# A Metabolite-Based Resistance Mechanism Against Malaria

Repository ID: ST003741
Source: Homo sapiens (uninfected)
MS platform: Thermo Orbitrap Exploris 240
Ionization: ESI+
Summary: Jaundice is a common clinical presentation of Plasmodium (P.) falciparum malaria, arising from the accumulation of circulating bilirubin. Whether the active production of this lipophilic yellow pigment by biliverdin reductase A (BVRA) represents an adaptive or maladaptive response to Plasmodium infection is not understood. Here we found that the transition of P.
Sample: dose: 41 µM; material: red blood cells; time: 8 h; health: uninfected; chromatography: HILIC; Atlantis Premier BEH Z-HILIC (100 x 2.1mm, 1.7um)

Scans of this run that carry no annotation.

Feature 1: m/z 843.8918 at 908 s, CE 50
689.6235:100

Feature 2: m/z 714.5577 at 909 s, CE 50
95.1313:100 84.0803:90 300.6889:84 95.1220:81

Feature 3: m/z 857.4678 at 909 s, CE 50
1182.3495:100 1944.3051:97

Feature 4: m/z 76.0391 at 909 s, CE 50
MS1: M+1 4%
76.0393:100 73.8103:59 47.0350:51 62.8412:48 69.0454:47 43.3633:45

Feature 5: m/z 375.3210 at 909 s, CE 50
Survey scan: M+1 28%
99.0607:100 86.5963:96 74.6519:94 82.8575:93 110.1048:92 196.4861:90 177.2871:89 63.9111:87

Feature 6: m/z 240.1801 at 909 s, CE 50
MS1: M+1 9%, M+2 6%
228.4330:100 114.2044:69 72.8290:65

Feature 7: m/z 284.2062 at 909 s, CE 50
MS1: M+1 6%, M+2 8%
228.4337:100 213.5310:66 228.4071:64 73.9325:64 51.6369:61 62.2020:59 54.0142:55

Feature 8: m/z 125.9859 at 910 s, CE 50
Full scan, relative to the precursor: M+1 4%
108.0449:100 84.9597:69 65.4475:31 54.8731:29 119.2093:28 43.7063:28

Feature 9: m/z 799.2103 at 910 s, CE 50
405.7928:100 567.4406:98 573.0651:92

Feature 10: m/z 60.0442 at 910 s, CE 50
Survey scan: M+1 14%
60.0443:100 43.0178:38

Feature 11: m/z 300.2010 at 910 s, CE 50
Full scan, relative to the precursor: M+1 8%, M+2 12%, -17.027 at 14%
74.3201:100 91.3253:98 76.3833:90 103.6017:90 259.5828:89 103.5931:85

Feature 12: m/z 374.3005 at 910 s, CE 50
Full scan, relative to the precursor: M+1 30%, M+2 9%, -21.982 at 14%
179.9035:100 231.9464:95 327.9688:94 145.0917:88 190.9275:88

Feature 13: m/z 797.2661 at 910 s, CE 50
624.3176:100

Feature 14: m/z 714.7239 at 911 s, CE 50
532.7676:100 638.0048:83 699.3703:83 694.3396:82 422.3647:79 549.8213:78 586.5940:77 634.3230:77 560.0546:75 613.1155:75

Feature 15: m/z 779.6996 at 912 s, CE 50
736.4156:100 554.7010:97

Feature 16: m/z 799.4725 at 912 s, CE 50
4160.8774:100 1479.6741:72

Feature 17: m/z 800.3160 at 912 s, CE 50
110.0713:100 84.0811:76 86.0963:54 420.0746:37 575.6259:33 169.0486:30

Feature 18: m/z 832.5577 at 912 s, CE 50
120.0811:100 110.0713:96 408.2847:65 564.9274:57

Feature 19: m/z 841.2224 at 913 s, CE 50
654.3585:100 656.3809:81 472.4907:76 556.7605:75

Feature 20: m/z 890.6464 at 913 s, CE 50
766.4798:100 728.8882:98 746.8339:98 807.4336:94 677.6964:93 654.3671:92 516.5193:91 688.1988:90 585.0120:89 433.7966:89

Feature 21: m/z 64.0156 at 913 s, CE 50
41.2722:100 49.3089:99 58.2219:92

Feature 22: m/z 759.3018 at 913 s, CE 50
1295.0198:100 808.3253:96

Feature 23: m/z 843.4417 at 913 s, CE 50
514.5665:100 400.8051:95

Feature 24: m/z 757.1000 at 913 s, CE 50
485.0872:100

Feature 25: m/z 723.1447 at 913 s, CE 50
110.0715:100 86.0962:81 84.0805:77 129.1016:65 705.7662:53 410.1589:50 131.9656:46 332.9652:40

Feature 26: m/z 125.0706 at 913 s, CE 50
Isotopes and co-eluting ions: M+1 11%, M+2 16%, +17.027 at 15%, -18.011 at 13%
125.0712:100 107.0604:58 49.1558:37

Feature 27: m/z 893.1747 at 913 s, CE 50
1050.5580:100 923.0674:82

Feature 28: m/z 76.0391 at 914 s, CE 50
76.0394:100 42.8213:35

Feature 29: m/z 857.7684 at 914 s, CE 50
495.3038:100

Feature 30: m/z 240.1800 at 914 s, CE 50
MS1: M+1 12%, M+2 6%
51.2174:100 157.1025:97 50.5249:93 59.4772:92 84.1999:86 70.5316:86

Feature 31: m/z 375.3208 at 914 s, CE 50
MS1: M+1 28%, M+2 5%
73.6184:100 186.0651:98 84.7461:93 145.1630:93 91.0016:84

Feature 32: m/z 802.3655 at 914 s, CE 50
110.0715:100 84.0807:73 189.6233:49 129.1012:46 92.7061:45 421.5862:42

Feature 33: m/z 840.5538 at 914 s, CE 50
110.0711:100 129.1017:26 633.2101:21

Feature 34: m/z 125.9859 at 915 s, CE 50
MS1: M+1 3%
108.0443:100 50.0535:28

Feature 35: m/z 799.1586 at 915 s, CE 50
766.7832:100

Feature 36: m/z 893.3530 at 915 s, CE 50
650.4857:100 571.0098:98

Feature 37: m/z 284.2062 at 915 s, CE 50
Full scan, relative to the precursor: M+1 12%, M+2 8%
103.0195:100 117.7161:91 186.6060:88 54.6945:85 193.4934:84 188.9158:71

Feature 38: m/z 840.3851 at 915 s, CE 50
110.0714:100 217.2762:33 140.1610:32 151.5625:30 104.7917:29

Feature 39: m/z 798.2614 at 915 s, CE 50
110.0714:100 84.0804:69 86.0958:37 493.8026:35 565.8257:33 94.1236:31 448.3240:30

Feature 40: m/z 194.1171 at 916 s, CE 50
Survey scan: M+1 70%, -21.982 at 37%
135.0438:100 194.1174:43 58.0651:26 107.0497:21 155.9021:7

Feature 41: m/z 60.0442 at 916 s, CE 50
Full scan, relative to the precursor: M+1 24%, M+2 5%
60.0443:100 43.0178:40 42.0337:2

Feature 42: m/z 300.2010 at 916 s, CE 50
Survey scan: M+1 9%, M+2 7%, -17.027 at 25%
286.4814:100 149.4078:95 277.3839:93 180.3992:93 131.6237:92 80.8018:92 131.6726:91 90.5376:88 54.7945:85 145.1652:83

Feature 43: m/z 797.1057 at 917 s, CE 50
979.5239:100 985.1477:94

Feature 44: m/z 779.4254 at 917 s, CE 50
430.9047:100

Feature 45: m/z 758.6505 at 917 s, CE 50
110.0711:100 86.0963:97 84.0806:77 541.9980:49

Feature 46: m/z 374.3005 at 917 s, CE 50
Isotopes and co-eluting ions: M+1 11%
255.0007:100 110.1462:90 367.3565:88 326.3795:81 57.9600:80

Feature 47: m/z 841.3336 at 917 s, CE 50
767.4359:100 811.9576:76 785.7061:69 400.1620:67

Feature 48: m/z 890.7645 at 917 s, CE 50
813.9180:100

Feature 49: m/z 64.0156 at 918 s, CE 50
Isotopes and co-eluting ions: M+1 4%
49.2872:100

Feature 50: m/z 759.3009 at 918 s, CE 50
448.2635:100 751.1520:88 430.2017:77 640.9529:74 547.0989:74 732.7105:73 598.2201:69 673.0133:69 530.6810:67 749.4196:65

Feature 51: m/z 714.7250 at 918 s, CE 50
603.2424:100 581.7070:96 585.4938:95 702.5403:93 447.4353:92 670.3706:92 445.6136:91 543.8826:90 690.9723:89 435.3033:87

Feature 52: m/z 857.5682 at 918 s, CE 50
725.9285:100 832.9918:71 726.4349:64

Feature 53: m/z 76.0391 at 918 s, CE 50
76.0396:100 67.2119:50 50.1877:48 41.1189:47

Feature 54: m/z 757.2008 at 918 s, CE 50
754.8027:100

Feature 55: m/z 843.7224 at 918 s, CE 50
767.8405:100

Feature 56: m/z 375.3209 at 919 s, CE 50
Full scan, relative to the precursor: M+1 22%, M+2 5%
94.0076:100 135.7579:87 55.0541:82 85.8482:81 61.4893:75 90.3774:69

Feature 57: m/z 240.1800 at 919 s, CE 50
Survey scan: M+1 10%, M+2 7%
228.4292:100 91.8984:88 119.9786:72

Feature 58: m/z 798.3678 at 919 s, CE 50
110.0714:100 84.0809:78 120.0807:41 86.0964:36 553.8050:33 385.3829:30

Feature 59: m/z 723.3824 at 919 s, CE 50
86.0965:100 110.0714:90 84.0808:56 129.1012:43 153.0787:29

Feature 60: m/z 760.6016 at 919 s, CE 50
110.0716:100 304.7755:44 86.0963:43 156.8306:43 221.0141:41 465.2155:40
